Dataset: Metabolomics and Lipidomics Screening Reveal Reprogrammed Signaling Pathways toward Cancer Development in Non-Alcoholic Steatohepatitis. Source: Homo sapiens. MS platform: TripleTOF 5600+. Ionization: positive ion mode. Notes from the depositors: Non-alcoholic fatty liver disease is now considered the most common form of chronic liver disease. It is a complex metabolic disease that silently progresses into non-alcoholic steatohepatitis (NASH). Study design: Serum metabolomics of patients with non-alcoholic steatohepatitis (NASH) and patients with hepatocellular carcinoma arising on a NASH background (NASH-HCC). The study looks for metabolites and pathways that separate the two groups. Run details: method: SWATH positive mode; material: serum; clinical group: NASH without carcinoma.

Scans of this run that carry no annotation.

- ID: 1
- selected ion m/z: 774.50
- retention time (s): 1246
n;M/Z;Relative intensity
1;184.0739;37
2;185.0776;8
3;737.4564;7
4;756.5571;9
5;757.5582;7
6;758.5703;100
7;759.5733;65
8;760.5828;54
9;761.5886;24
10;762.5920;7

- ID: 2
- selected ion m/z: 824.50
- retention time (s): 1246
n;M/Z;Relative intensity
1;184.0752;67
2;806.5723;100
3;807.5777;57
4;808.5850;95
5;809.5885;48
6;810.6055;71
7;811.6219;54
8;812.6260;33
9;820.5292;84
10;821.5334;38

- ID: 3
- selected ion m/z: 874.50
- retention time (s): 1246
n;M/Z;Relative intensity
1;489.3552;38
2;627.5364;47
3;796.5264;52
4;850.5841;60
5;852.5864;50
6;854.5526;37
7;855.5417;100
8;856.5451;57
9;857.5460;50
10;870.5511;43

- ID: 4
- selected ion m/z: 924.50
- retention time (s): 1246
n;M/Z;Relative intensity
1;489.3580;38
2;505.3267;35
3;627.5315;100
4;628.5490;44
5;796.5410;31
6;887.5722;30
7;902.5977;31
8;909.5583;50
9;910.5783;33
10;922.6767;34

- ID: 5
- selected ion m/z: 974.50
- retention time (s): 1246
n;M/Z;Relative intensity
1;489.3532;76
2;527.3215;100
3;796.5292;94
4;955.6190;64
5;956.6420;66
6;962.6304;93
7;964.4824;64
8;964.6965;86
9;966.6265;91
10;970.5870;89

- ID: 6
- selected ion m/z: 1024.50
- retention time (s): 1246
n;M/Z;Relative intensity
1;543.2921;78
2;545.3190;75
3;553.3304;68
4;561.3036;70
5;569.3133;78
6;796.5286;65
7;1001.5612;68
8;1007.6683;68
9;1015.5419;82
10;1019.6971;100

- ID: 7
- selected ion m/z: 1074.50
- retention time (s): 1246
n;M/Z;Relative intensity
1;796.5191;59
2;797.5244;50
3;1052.6240;94
4;1056.6927;82
5;1059.5594;64
6;1061.7061;54
7;1065.5275;68
8;1067.6332;68
9;1068.3722;100
10;1069.6270;64

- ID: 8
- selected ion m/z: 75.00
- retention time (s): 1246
n;M/Z;Relative intensity
1;51.0217;5
2;53.0025;14
3;55.0540;5
4;59.0497;100
5;60.0496;11
6;60.0827;5
7;61.0388;9
8;65.0375;3
9;69.0449;12
10;73.0664;5

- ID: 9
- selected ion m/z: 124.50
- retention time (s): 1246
n;M/Z;Relative intensity
1;58.0646;64
2;59.0482;100
3;59.0718;23
4;65.0377;50
5;73.0645;30
6;77.0378;25
7;79.0524;35
8;91.0524;23
9;118.0845;89
10;121.0268;39

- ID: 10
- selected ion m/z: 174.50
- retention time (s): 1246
n;M/Z;Relative intensity
1;91.0550;14
2;102.0914;20
3;135.0433;19
4;135.1121;18
5;149.0238;48
6;151.1105;13
7;157.0900;16
8;158.1555;100
9;162.1123;12
10;172.0960;18

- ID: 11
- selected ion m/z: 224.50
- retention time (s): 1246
n;M/Z;Relative intensity
1;73.0645;17
2;119.0842;17
3;129.0707;18
4;149.0236;100
5;159.0656;31
6;177.0566;16
7;205.1572;56
8;209.1448;17
9;217.1082;17
10;220.1842;28

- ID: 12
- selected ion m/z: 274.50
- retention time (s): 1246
n;M/Z;Relative intensity
1;57.0704;4
2;95.0862;4
3;121.0291;4
4;149.0240;100
5;150.0286;13
6;205.0873;6
7;245.2299;4
8;256.3002;5
9;263.2386;5
10;270.2806;6

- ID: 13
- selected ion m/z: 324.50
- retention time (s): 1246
n;M/Z;Relative intensity
1;69.0698;42
2;111.1175;67
3;147.0791;28
4;151.0961;48
5;199.1693;77
6;304.3015;26
7;309.2151;24
8;317.2466;25
9;318.2585;29
10;319.2841;100

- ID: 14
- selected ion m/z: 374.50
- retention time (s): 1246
n;M/Z;Relative intensity
1;88.0742;15
2;106.0852;34
3;149.0235;17
4;309.2789;24
5;335.2915;10
6;352.3199;16
7;357.2826;12
8;363.3095;26
9;370.3325;100
10;371.3343;33

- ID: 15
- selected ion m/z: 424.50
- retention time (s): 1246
n;M/Z;Relative intensity
1;185.0801;24
2;375.2893;24
3;389.3414;100
4;390.3447;30
5;403.3548;27
6;405.3336;28
7;407.3445;56
8;408.2917;24
9;413.3154;25
10;415.3529;27

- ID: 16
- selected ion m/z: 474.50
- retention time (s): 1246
n;M/Z;Relative intensity
1;279.2321;32
2;403.3550;100
3;404.3606;30
4;415.3512;32
5;431.3504;59
6;433.3680;28
7;447.3446;32
8;449.3629;37
9;465.3575;40
10;467.3725;40

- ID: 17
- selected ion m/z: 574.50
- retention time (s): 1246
n;M/Z;Relative intensity
1;279.2291;60
2;545.4879;26
3;551.3707;30
4;557.3639;100
5;558.3650;43
6;559.4680;100
7;560.4686;41
8;561.4842;61
9;563.3578;27
10;571.3359;26

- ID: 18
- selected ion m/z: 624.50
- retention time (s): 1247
n;M/Z;Relative intensity
1;355.0709;27
2;607.4418;30
3;609.4618;33
4;610.1824;44
5;611.1799;34
6;615.4360;51
7;616.4399;25
8;617.4601;61
9;619.4818;100
10;620.4807;38

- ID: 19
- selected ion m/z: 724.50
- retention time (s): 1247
n;M/Z;Relative intensity
1;184.0733;100
2;701.5615;77
3;702.5589;39
4;703.5578;25
5;711.4861;14
6;714.5398;90
7;715.5462;46
8;716.5500;18
9;719.4906;14
10;722.5355;15

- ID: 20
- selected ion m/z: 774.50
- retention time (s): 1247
n;M/Z;Relative intensity
1;184.0717;38
2;185.0753;8
3;737.4491;5
4;756.5467;9
5;757.5574;6
6;758.5663;100
7;759.5696;58
8;760.5777;44
9;761.5864;19
10;762.5877;5

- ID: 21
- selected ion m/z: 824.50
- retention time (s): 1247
n;M/Z;Relative intensity
1;184.0721;59
2;806.5654;100
3;807.5705;54
4;808.5806;83
5;809.5911;41
6;810.5933;62
7;811.6089;48
8;812.6129;37
9;820.5262;68
10;821.5266;40

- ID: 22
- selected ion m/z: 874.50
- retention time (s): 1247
n;M/Z;Relative intensity
1;489.3509;42
2;627.5402;35
3;796.5396;47
4;850.5625;54
5;854.5125;47
6;855.5456;83
7;856.5406;100
8;862.5224;34
9;864.5343;55
10;870.5493;43

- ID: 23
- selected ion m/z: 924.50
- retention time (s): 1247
n;M/Z;Relative intensity
1;627.5340;100
2;628.5438;34
3;629.5414;29
4;796.5293;30
5;900.5653;48
6;901.5836;37
7;902.6697;37
8;913.5426;28
9;921.6331;34
10;922.4951;34

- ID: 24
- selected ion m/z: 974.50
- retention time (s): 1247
n;M/Z;Relative intensity
1;505.3343;100
2;507.3751;64
3;529.3475;92
4;953.4588;67
5;956.6381;72
6;963.4590;99
7;965.7063;77
8;966.6738;84
9;968.6338;72
10;970.1426;63

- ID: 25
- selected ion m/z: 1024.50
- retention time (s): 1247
n;M/Z;Relative intensity
1;543.2930;92
2;545.3173;88
3;583.2738;98
4;1001.5402;85
5;1006.6252;100
6;1009.6573;85
7;1014.6120;85
8;1016.5972;79
9;1017.6661;82
10;1019.6638;98

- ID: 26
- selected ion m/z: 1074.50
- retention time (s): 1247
n;M/Z;Relative intensity
1;796.5318;92
2;798.5282;49
3;1057.6533;69
4;1059.6608;61
5;1060.6042;56
6;1062.7656;54
7;1065.6589;57
8;1067.6559;64
9;1069.6738;100
10;1070.5524;48

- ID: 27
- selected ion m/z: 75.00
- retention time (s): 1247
n;M/Z;Relative intensity
1;50.0133;3
2;53.0011;11
3;53.0372;5
4;58.0264;3
5;59.0491;100
6;60.0438;5
7;60.0556;3
8;61.0326;11
9;65.0377;3
10;69.0438;11

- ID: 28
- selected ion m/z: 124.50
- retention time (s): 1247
n;M/Z;Relative intensity
1;58.0660;58
2;59.0503;100
3;59.0711;23
4;60.0467;23
5;65.0392;44
6;73.0659;30
7;77.0404;21
8;91.0545;26
9;118.0876;96
10;121.0332;35

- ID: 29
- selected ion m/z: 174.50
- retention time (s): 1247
n;M/Z;Relative intensity
1;102.0928;13
2;117.0652;12
3;135.0454;19
4;135.1015;15
5;149.0247;43
6;156.0798;13
7;158.1555;100
8;162.1176;19
9;163.0406;15
10;163.1242;12

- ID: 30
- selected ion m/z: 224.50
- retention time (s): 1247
n;M/Z;Relative intensity
1;93.0663;26
2;121.0259;22
3;131.0824;20
4;149.0229;100
5;159.0652;22
6;205.1587;86
7;207.1748;22
8;217.1064;23
9;219.1736;18
10;220.1876;28

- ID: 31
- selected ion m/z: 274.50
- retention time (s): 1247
n;M/Z;Relative intensity
1;57.0696;4
2;81.0688;4
3;95.0849;4
4;121.0273;3
5;149.0222;100
6;149.1272;5
7;150.0248;17
8;205.0837;7
9;256.2973;5
10;270.2788;4

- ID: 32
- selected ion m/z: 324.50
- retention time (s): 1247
n;M/Z;Relative intensity
1;69.0699;43
2;89.0608;32
3;111.1167;82
4;133.0967;32
5;151.0959;52
6;199.1693;92
7;281.2475;40
8;304.3035;46
9;317.2488;30
10;319.2853;100

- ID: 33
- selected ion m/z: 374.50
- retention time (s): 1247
n;M/Z;Relative intensity
1;88.0769;14
2;106.0865;31
3;149.0241;15
4;309.2808;18
5;333.2794;13
6;352.3223;16
7;357.2780;23
8;363.3117;30
9;370.3338;100
10;371.3368;38

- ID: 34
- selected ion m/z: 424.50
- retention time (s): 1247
n;M/Z;Relative intensity
1;185.0803;35
2;389.3391;100
3;390.3438;33
4;401.2817;27
5;403.3522;40
6;405.3332;34
7;407.3438;52
8;408.2878;39
9;413.3147;30
10;415.3500;39

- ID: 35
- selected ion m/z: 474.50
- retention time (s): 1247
n;M/Z;Relative intensity
1;279.2304;33
2;403.3548;100
3;404.3596;32
4;413.3353;33
5;415.3531;29
6;431.3499;68
7;447.3445;30
8;449.3607;47
9;465.3566;46
10;467.3723;48

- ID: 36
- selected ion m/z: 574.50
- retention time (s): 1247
n;M/Z;Relative intensity
1;279.2300;66
2;535.3980;28
3;551.3606;34
4;557.3635;70
5;558.3652;34
6;559.4677;100
7;560.4752;45
8;561.4844;70
9;562.4877;30
10;571.3422;33

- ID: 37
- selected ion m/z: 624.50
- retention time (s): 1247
n;M/Z;Relative intensity
1;601.4712;30
2;605.4228;31
3;609.4453;46
4;610.1805;44
5;615.4383;56
6;616.4423;37
7;617.4540;64
8;618.4571;30
9;619.4799;100
10;620.4820;46

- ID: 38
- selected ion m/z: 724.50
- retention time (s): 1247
n;M/Z;Relative intensity
1;184.0733;100
2;701.5621;67
3;702.5604;48
4;703.5657;30
5;711.4919;15
6;714.5408;83
7;715.5406;39
8;716.5483;20
9;719.5053;12
10;722.5430;11

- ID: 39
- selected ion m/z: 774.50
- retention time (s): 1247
n;M/Z;Relative intensity
1;184.0713;37
2;185.0748;7
3;737.4493;6
4;756.5492;10
5;758.5644;100
6;759.5700;66
7;760.5777;55
8;761.5842;23
9;762.5840;7
10;770.5657;5

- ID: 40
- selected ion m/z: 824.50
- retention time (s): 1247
n;M/Z;Relative intensity
1;184.0734;57
2;806.5657;100
3;807.5711;51
4;808.5824;79
5;809.5861;45
6;810.5951;62
7;811.6177;53
8;812.6161;35
9;820.5251;72
10;821.5308;36

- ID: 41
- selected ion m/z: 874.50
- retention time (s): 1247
n;M/Z;Relative intensity
1;489.3578;33
2;627.5336;48
3;797.5272;33
4;850.5667;52
5;854.5059;47
6;855.5453;100
7;857.5629;32
8;858.5430;51
9;864.5485;36
10;870.5538;47

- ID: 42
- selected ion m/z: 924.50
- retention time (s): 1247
n;M/Z;Relative intensity
1;627.5317;100
2;628.5384;46
3;629.5504;34
4;887.5555;32
5;901.5516;58
6;903.5286;27
7;906.6193;38
8;909.5563;30
9;910.5635;28
10;920.4781;31

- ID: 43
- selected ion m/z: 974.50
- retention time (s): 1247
n;M/Z;Relative intensity
1;489.3470;81
2;491.3106;35
3;503.3205;33
4;505.3333;100
5;507.3647;78
6;523.3455;54
7;965.6669;30
8;966.6978;38
9;969.6586;38
10;972.5370;34

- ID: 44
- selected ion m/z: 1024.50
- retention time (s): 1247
n;M/Z;Relative intensity
1;527.3076;80
2;545.3338;93
3;796.5303;80
4;1003.6952;92
5;1009.5223;79
6;1009.6873;85
7;1013.6082;98
8;1014.6735;100
9;1015.6725;82
10;1017.6738;93

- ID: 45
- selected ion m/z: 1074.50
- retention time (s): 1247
n;M/Z;Relative intensity
1;1051.6000;67
2;1053.6276;48
3;1055.6184;50
4;1055.7010;48
5;1058.7010;46
6;1059.6804;100
7;1061.2759;73
8;1064.6282;50
9;1067.6283;61
10;1068.8955;50

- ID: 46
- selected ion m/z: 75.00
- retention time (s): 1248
n;M/Z;Relative intensity
1;53.0024;12
2;57.0555;5
3;58.0643;5
4;59.0487;100
5;60.0474;6
6;61.0284;10
7;65.0378;8
8;69.0429;16
9;70.0648;9
10;71.0621;3

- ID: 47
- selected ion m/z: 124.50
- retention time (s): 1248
n;M/Z;Relative intensity
1;58.0663;55
2;59.0501;100
3;59.0737;15
4;65.0396;28
5;73.0660;26
6;77.0394;14
7;79.0550;14
8;108.0789;18
9;118.0887;68
10;121.0299;25

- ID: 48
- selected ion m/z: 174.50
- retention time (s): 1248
n;M/Z;Relative intensity
1;69.0688;15
2;93.0678;15
3;102.0901;17
4;117.0587;17
5;130.0652;18
6;135.0440;16
7;149.0230;46
8;158.1552;100
9;159.1554;15
10;163.0396;21

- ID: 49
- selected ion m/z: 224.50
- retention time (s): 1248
n;M/Z;Relative intensity
1;81.0690;22
2;93.0689;22
3;145.0978;25
4;149.0219;100
5;159.0659;22
6;177.0541;23
7;205.1567;98
8;206.1628;22
9;219.1723;24
10;220.1775;33

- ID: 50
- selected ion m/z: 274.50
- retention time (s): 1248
n;M/Z;Relative intensity
1;57.0684;4
2;95.0838;3
3;121.0270;4
4;149.0216;100
5;150.0249;14
6;201.0452;3
7;205.0851;8
8;256.2986;6
9;263.2351;2
10;270.2784;4

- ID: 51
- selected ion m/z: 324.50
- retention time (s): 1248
n;M/Z;Relative intensity
1;69.0692;45
2;111.1182;100
3;133.0952;41
4;151.0945;43
5;197.9268;36
6;199.1713;77
7;304.2732;37
8;304.3007;48
9;317.2513;43
10;319.2839;87

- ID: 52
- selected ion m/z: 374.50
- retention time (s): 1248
n;M/Z;Relative intensity
1;88.0762;14
2;106.0866;38
3;149.0250;18
4;201.1498;16
5;309.2798;25
6;352.3222;17
7;357.2778;32
8;363.3098;29
9;370.3341;100
10;371.3349;32

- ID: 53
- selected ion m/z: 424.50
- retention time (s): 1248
n;M/Z;Relative intensity
1;185.0805;51
2;357.2796;46
3;375.2885;44
4;389.3397;100
5;403.3557;48
6;405.3345;52
7;407.3463;74
8;408.2864;46
9;413.3201;42
10;415.3432;56

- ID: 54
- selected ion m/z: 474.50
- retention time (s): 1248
n;M/Z;Relative intensity
1;279.2291;40
2;403.3535;100
3;404.3602;34
4;413.3360;41
5;415.3526;45
6;431.3483;75
7;447.3444;35
8;449.3593;51
9;465.3572;46
10;467.3692;58

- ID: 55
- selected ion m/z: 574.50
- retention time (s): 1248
n;M/Z;Relative intensity
1;279.2329;52
2;550.6279;25
3;557.3665;62
4;558.3743;24
5;559.4733;100
6;560.4760;33
7;561.4911;59
8;562.4885;35
9;563.4319;25
10;571.3408;36

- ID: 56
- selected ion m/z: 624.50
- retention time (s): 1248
n;M/Z;Relative intensity
1;605.4212;34
2;607.4364;31
3;609.4540;43
4;610.1838;41
5;611.1879;30
6;615.4373;59
7;617.4636;63
8;618.4477;35
9;619.4853;100
10;620.4841;40

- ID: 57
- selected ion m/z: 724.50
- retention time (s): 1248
n;M/Z;Relative intensity
1;184.0728;100
2;701.5623;65
3;702.5648;41
4;703.5651;24
5;711.4858;11
6;714.5368;66
7;715.5361;36
8;716.5496;15
9;720.5153;12
10;722.5156;13

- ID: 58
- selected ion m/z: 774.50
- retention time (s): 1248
n;M/Z;Relative intensity
1;184.0718;35
2;185.0749;8
3;737.4547;5
4;756.5522;8
5;757.5638;6
6;758.5662;100
7;759.5707;64
8;760.5789;51
9;761.5865;24
10;762.5882;7

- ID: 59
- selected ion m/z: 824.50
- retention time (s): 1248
n;M/Z;Relative intensity
1;184.0741;62
2;804.5590;29
3;806.5706;100
4;807.5787;57
5;808.5858;81
6;809.5870;44
7;810.5983;69
8;811.6113;52
9;820.5287;70
10;821.5328;41

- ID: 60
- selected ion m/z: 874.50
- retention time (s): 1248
n;M/Z;Relative intensity
1;603.5372;40
2;627.5372;54
3;796.5269;61
4;850.5728;50
5;851.5979;66
6;855.5535;100
7;856.5496;50
8;857.5444;46
9;858.5703;56
10;859.5591;45

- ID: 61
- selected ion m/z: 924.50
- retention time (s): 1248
n;M/Z;Relative intensity
1;489.3518;28
2;627.5286;100
3;628.5391;35
4;796.5184;41
5;900.6010;24
6;901.5901;34
7;907.2593;25
8;909.5408;47
9;914.5856;24
10;917.5527;27

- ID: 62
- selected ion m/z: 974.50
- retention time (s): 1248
n;M/Z;Relative intensity
1;505.3298;60
2;507.3600;57
3;821.5419;54
4;954.6320;85
5;964.4612;51
6;964.7001;100
7;965.6389;44
8;965.7304;56
9;970.6795;44
10;972.6059;48

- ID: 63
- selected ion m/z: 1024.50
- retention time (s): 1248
n;M/Z;Relative intensity
1;487.3435;72
2;543.2889;89
3;545.3217;95
4;1004.6208;100
5;1005.6432;77
6;1013.5258;97
7;1015.0446;81
8;1017.5894;86
9;1018.5937;96
10;1021.6412;95

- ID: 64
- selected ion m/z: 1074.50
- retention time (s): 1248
n;M/Z;Relative intensity
1;563.2570;47
2;575.3704;51
3;617.4662;54
4;619.4954;64
5;796.5281;70
6;1051.6249;59
7;1052.6614;57
8;1056.6962;49
9;1061.6061;51
10;1069.6488;100

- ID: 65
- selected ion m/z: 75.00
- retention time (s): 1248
n;M/Z;Relative intensity
1;51.0238;4
2;53.0031;17
3;53.0390;6
4;56.0505;4
5;59.0500;100
6;60.0507;6
7;61.0335;10
8;65.0399;4
9;69.0446;14
10;70.0655;4

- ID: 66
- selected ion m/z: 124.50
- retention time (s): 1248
n;M/Z;Relative intensity
1;58.0667;61
2;59.0498;100
3;59.0720;22
4;65.0390;47
5;73.0654;42
6;77.0397;29
7;91.0537;24
8;118.0870;84
9;121.0291;47
10;122.0962;35

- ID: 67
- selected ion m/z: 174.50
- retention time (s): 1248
n;M/Z;Relative intensity
1;65.0388;11
2;102.0936;14
3;133.1005;18
4;135.0443;13
5;135.1075;14
6;147.0712;12
7;149.0221;45
8;158.1548;100
9;162.1075;13
10;172.0999;12

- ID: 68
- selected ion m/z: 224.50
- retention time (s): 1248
n;M/Z;Relative intensity
1;91.0534;23
2;93.0693;32
3;145.0986;30
4;149.0234;100
5;159.0670;28
6;163.1490;35
7;205.1597;91
8;207.1691;22
9;217.1040;24
10;220.1801;27

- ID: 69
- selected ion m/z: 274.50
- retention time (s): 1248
n;M/Z;Relative intensity
1;57.0683;4
2;81.0688;3
3;95.0845;3
4;121.0271;3
5;133.0996;2
6;149.0216;100
7;150.0262;20
8;205.0830;8
9;256.2990;6
10;270.2772;5

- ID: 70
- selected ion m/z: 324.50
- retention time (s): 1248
n;M/Z;Relative intensity
1;57.0694;35
2;69.0698;51
3;111.1151;80
4;133.0954;48
5;151.0963;43
6;199.1692;71
7;281.2476;40
8;304.3026;58
9;319.2814;100
10;320.2900;34

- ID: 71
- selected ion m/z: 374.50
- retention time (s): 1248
n;M/Z;Relative intensity
1;88.0769;16
2;106.0870;38
3;149.0232;18
4;309.2784;23
5;333.2810;21
6;347.2925;17
7;357.2794;36
8;363.3080;26
9;370.3321;100
10;371.3354;35

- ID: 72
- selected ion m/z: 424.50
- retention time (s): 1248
n;M/Z;Relative intensity
1;185.0807;40
2;357.2776;46
3;375.2888;37
4;389.3389;100
5;403.3527;44
6;405.3349;39
7;407.3431;53
8;408.2881;53
9;413.3146;48
10;415.3431;35

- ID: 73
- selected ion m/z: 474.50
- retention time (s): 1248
n;M/Z;Relative intensity
1;279.2311;43
2;389.3430;49
3;403.3572;100
4;413.3405;44
5;415.3580;42
6;431.3524;90
7;447.3484;44
8;449.3621;63
9;465.3567;47
10;467.3732;65

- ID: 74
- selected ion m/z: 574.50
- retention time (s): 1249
n;M/Z;Relative intensity
1;279.2345;69
2;550.6315;25
3;551.3744;28
4;557.3683;60
5;559.4745;100
6;560.4771;40
7;561.4888;61
8;562.4877;30
9;564.3979;28
10;571.3392;36

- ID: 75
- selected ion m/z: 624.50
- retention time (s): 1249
n;M/Z;Relative intensity
1;605.4302;33
2;609.4582;37
3;610.1808;46
4;612.1753;28
5;615.4400;55
6;616.4409;29
7;617.4551;68
8;618.4592;32
9;619.4879;100
10;620.4896;61

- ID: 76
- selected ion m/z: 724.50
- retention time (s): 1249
n;M/Z;Relative intensity
1;184.0730;100
2;185.0751;12
3;701.5579;79
4;702.5628;39
5;703.5635;21
6;706.5333;14
7;711.4904;13
8;714.5360;58
9;715.5374;30
10;716.5326;11

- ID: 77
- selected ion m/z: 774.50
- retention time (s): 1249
n;M/Z;Relative intensity
1;184.0723;36
2;185.0756;9
3;737.4545;6
4;756.5545;8
5;757.5646;8
6;758.5672;100
7;759.5717;65
8;760.5775;51
9;761.5849;20
10;762.5862;7

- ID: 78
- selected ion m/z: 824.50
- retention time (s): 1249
n;M/Z;Relative intensity
1;184.0758;57
2;806.5737;100
3;807.5723;53
4;808.5880;75
5;809.5915;42
6;810.6030;59
7;811.6104;51
8;812.6252;35
9;820.5306;61
10;821.5255;40

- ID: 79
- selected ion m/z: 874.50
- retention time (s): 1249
n;M/Z;Relative intensity
1;627.5281;36
2;796.5270;34
3;850.5716;43
4;851.5939;31
5;852.5684;31
6;854.5242;31
7;855.5347;100
8;856.5386;79
9;859.5361;52
10;871.5418;31

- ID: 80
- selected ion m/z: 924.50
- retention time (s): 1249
n;M/Z;Relative intensity
1;625.5034;22
2;627.5286;100
3;628.5361;30
4;629.5432;27
5;900.5799;30
6;901.5649;21
7;904.5596;33
8;906.5254;21
9;911.5676;30
10;922.6539;26

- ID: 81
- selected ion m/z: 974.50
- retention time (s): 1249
n;M/Z;Relative intensity
1;489.3518;72
2;503.3124;49
3;505.3250;100
4;506.3292;47
5;507.3643;46
6;525.2946;43
7;796.5140;44
8;953.6071;63
9;961.6536;43
10;964.7054;80

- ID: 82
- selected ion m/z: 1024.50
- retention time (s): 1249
n;M/Z;Relative intensity
1;1001.6016;42
2;1002.6611;46
3;1003.4221;36
4;1005.6878;39
5;1007.6689;37
6;1010.5990;33
7;1010.6850;42
8;1011.7176;100
9;1021.4956;42
10;1021.6321;34

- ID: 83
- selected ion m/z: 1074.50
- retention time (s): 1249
n;M/Z;Relative intensity
1;489.3550;70
2;796.5182;72
3;1050.6307;66
4;1053.7502;97
5;1055.6909;69
6;1057.6531;100
7;1060.7336;86
8;1067.6401;67
9;1068.6311;64
10;1069.6741;72

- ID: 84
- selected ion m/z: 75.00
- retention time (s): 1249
n;M/Z;Relative intensity
1;53.0031;13
2;53.0394;4
3;55.0554;3
4;58.8692;3
5;59.0502;100
6;60.0527;5
7;60.0825;3
8;61.0288;13
9;69.0460;15
10;70.0675;5

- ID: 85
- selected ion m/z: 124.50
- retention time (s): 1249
n;M/Z;Relative intensity
1;55.0548;13
2;58.0654;13
3;59.0500;100
4;59.0723;13
5;65.0382;27
6;73.0650;23
7;118.0878;61
8;120.0780;20
9;121.0295;20
10;122.0947;17

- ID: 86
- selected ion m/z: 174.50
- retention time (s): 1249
n;M/Z;Relative intensity
1;93.0646;11
2;135.0450;19
3;135.0990;14
4;149.0232;41
5;156.0827;11
6;158.0998;11
7;158.1531;100
8;162.1185;10
9;163.0379;14
10;172.1036;10

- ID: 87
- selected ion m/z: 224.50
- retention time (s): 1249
n;M/Z;Relative intensity
1;81.0693;20
2;93.0694;23
3;121.0996;21
4;149.0224;96
5;149.0945;22
6;159.0638;28
7;163.1456;25
8;205.1567;100
9;219.1716;26
10;220.1791;35

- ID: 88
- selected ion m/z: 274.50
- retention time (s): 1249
n;M/Z;Relative intensity
1;57.0698;4
2;81.0684;3
3;95.0846;2
4;121.0294;4
5;133.0992;2
6;149.0237;100
7;150.0265;17
8;205.0859;9
9;256.2980;7
10;270.2839;5

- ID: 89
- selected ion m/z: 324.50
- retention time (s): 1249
n;M/Z;Relative intensity
1;57.0695;45
2;69.0700;45
3;111.1159;80
4;147.0788;42
5;151.0982;54
6;199.1659;87
7;301.1451;56
8;304.2984;66
9;319.2800;100
10;321.2294;46

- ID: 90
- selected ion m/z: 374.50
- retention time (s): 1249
n;M/Z;Relative intensity
1;106.0867;36
2;149.0232;20
3;309.2782;25
4;333.2804;15
5;347.2918;13
6;352.3194;15
7;357.2797;27
8;363.3089;25
9;370.3331;100
10;371.3341;36

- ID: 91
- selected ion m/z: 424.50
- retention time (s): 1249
n;M/Z;Relative intensity
1;129.0183;36
2;185.0803;36
3;357.2763;48
4;375.2878;47
5;389.3392;100
6;407.3468;56
7;408.2844;46
8;413.3125;48
9;415.2845;46
10;421.3425;41

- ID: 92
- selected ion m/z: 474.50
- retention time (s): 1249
n;M/Z;Relative intensity
1;279.2306;48
2;389.3396;62
3;403.3567;100
4;413.3352;47
5;431.3496;93
6;435.3444;43
7;447.3462;40
8;449.3598;67
9;465.3585;49
10;467.3718;63

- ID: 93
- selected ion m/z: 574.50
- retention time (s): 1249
n;M/Z;Relative intensity
1;279.2306;58
2;550.6192;23
3;555.3533;24
4;557.3637;62
5;559.4679;100
6;560.4706;46
7;561.4811;63
8;562.4842;25
9;563.3591;23
10;571.3375;50

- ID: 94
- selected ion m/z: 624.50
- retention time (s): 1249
n;M/Z;Relative intensity
1;355.0703;36
2;607.4437;40
3;609.4522;37
4;610.1841;49
5;611.1825;40
6;615.4400;58
7;617.4611;83
8;619.4827;100
9;620.4848;50
10;621.4641;48

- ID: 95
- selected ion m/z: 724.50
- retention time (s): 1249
n;M/Z;Relative intensity
1;184.0741;100
2;701.5623;78
3;702.5665;43
4;703.5654;23
5;711.4807;16
6;714.5425;53
7;715.5455;31
8;716.5259;16
9;717.5757;11
10;722.5303;11

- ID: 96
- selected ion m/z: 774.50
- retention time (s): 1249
n;M/Z;Relative intensity
1;184.0735;37
2;185.0768;7
3;737.4511;7
4;756.5537;10
5;757.5557;6
6;758.5707;100
7;759.5731;67
8;760.5811;55
9;761.5873;23
10;770.5649;6

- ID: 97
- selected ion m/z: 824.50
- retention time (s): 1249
n;M/Z;Relative intensity
1;184.0735;60
2;806.5670;100
3;807.5715;43
4;808.5833;84
5;809.5834;43
6;810.5962;65
7;811.6271;42
8;812.6259;35
9;820.5248;80
10;821.5281;42

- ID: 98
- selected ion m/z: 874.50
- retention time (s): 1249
n;M/Z;Relative intensity
1;599.4972;21
2;796.5260;28
3;850.5632;25
4;854.4968;22
5;855.5359;100
6;856.5391;57
7;857.5519;52
8;861.4969;22
9;870.5541;43
10;871.5477;25

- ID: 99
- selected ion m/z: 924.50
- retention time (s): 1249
n;M/Z;Relative intensity
1;627.5389;100
2;900.5895;59
3;901.5514;56
4;904.5770;59
5;909.5572;53
6;910.5436;45
7;912.6321;39
8;913.5314;36
9;914.5828;34
10;915.6166;35

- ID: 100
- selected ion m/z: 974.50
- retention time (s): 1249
n;M/Z;Relative intensity
1;503.2986;48
2;527.3231;52
3;797.5321;51
4;954.6239;57
5;955.5432;51
6;956.6539;54
7;957.5839;58
8;963.4899;63
9;963.6671;49
10;964.7045;100

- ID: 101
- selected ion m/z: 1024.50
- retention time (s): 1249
n;M/Z;Relative intensity
1;545.3142;82
2;796.5208;73
3;1000.6122;85
4;1001.6495;99
5;1002.5913;73
6;1004.6716;70
7;1008.6620;76
8;1011.6890;76
9;1014.6805;100
10;1017.5919;80

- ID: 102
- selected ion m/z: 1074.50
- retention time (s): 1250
n;M/Z;Relative intensity
1;543.3015;50
2;796.5217;57
3;1052.7823;48
4;1054.7690;52
5;1056.7903;52
6;1061.6425;50
7;1062.6318;48
8;1064.5607;68
9;1065.5626;53
10;1067.6650;100

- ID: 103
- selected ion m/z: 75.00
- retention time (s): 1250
n;M/Z;Relative intensity
1;53.0028;17
2;53.0393;4
3;59.0496;100
4;60.0526;6
5;60.0830;4
6;61.0301;7
7;61.0422;4
8;65.0375;4
9;69.0446;10
10;70.0658;4

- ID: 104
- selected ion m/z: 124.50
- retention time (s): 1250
n;M/Z;Relative intensity
1;58.0643;19
2;59.0490;100
3;59.0717;16
4;65.0390;37
5;73.0637;31
6;79.0539;20
7;107.0756;14
8;108.0793;18
9;118.0856;78
10;121.0272;29

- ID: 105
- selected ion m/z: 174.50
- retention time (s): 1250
n;M/Z;Relative intensity
1;102.0925;11
2;115.0546;11
3;117.0571;14
4;131.0862;11
5;135.0444;14
6;149.0221;44
7;158.0994;17
8;158.1539;100
9;162.1157;20
10;170.0968;18

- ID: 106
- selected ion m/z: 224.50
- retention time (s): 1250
n;M/Z;Relative intensity
1;91.0519;26
2;93.0686;36
3;107.0845;32
4;149.0224;100
5;159.0644;22
6;163.1484;34
7;205.1590;88
8;207.1667;29
9;217.1083;24
10;220.1833;25

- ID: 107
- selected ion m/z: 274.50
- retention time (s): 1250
n;M/Z;Relative intensity
1;57.0703;4
2;67.0549;3
3;81.0710;3
4;95.0861;3
5;121.0277;3
6;149.0242;100
7;150.0282;13
8;205.0863;6
9;256.3001;6
10;270.2809;4

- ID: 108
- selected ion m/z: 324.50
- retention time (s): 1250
n;M/Z;Relative intensity
1;69.0706;52
2;111.1180;77
3;147.0816;52
4;151.0975;58
5;199.1714;77
6;281.2457;50
7;287.2272;53
8;304.3008;100
9;307.2464;44
10;319.2876;81

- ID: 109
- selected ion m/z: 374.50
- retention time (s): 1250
n;M/Z;Relative intensity
1;106.0859;37
2;149.0237;19
3;201.1483;21
4;309.2774;27
5;333.2816;14
6;352.3225;21
7;357.2812;34
8;363.3052;25
9;370.3329;100
10;371.3332;32

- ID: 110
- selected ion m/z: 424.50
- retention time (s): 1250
n;M/Z;Relative intensity
1;357.2766;68
2;375.2868;60
3;389.3378;100
4;403.3371;57
5;405.3306;62
6;407.3399;52
7;408.2857;55
8;413.3121;75
9;415.2784;63
10;419.3124;53

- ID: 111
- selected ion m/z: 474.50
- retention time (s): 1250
n;M/Z;Relative intensity
1;389.3421;78
2;403.3579;99
3;413.3376;61
4;417.3354;49
5;431.3508;100
6;432.3543;43
7;435.3486;49
8;449.3637;77
9;465.3592;45
10;467.3717;63

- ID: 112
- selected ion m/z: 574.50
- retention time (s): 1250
n;M/Z;Relative intensity
1;279.2305;68
2;553.4051;31
3;555.3606;32
4;557.3704;53
5;559.4688;100
6;560.4712;53
7;561.4833;61
8;565.3890;28
9;571.3390;54
10;572.3411;24

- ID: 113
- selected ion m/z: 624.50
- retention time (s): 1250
n;M/Z;Relative intensity
1;355.0681;34
2;607.4391;40
3;609.4526;38
4;610.1829;50
5;615.4402;53
6;616.4419;38
7;617.4550;67
8;619.4794;100
9;620.4847;50
10;621.4616;51

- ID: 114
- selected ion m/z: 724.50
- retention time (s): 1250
n;M/Z;Relative intensity
1;184.0744;100
2;185.0759;9
3;701.5609;76
4;702.5620;39
5;703.5620;26
6;711.4901;13
7;714.5400;47
8;715.5355;22
9;716.5392;13
10;719.5483;10

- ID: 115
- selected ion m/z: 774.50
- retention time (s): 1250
n;M/Z;Relative intensity
1;184.0720;36
2;185.0763;8
3;737.4453;5
4;756.5536;9
5;757.5577;6
6;758.5661;100
7;759.5703;64
8;760.5797;51
9;761.5854;23
10;762.5869;6

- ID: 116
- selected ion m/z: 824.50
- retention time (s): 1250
n;M/Z;Relative intensity
1;184.0737;63
2;806.5704;100
3;807.5714;63
4;808.5815;91
5;809.5848;42
6;810.5981;59
7;811.6107;44
8;812.6255;36
9;820.5265;88
10;821.5317;47

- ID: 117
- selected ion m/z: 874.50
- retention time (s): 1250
n;M/Z;Relative intensity
1;599.5013;32
2;796.5282;32
3;850.5470;42
4;855.5352;100
5;856.5493;52
6;858.5876;33
7;865.4957;30
8;870.5599;38
9;871.5533;41
10;872.5278;39

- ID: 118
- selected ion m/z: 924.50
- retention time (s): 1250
n;M/Z;Relative intensity
1;489.3557;25
2;627.5375;100
3;628.5413;41
4;796.5237;26
5;901.5481;28
6;908.6265;28
7;909.5730;40
8;914.5760;36
9;922.6388;26
10;924.4910;41
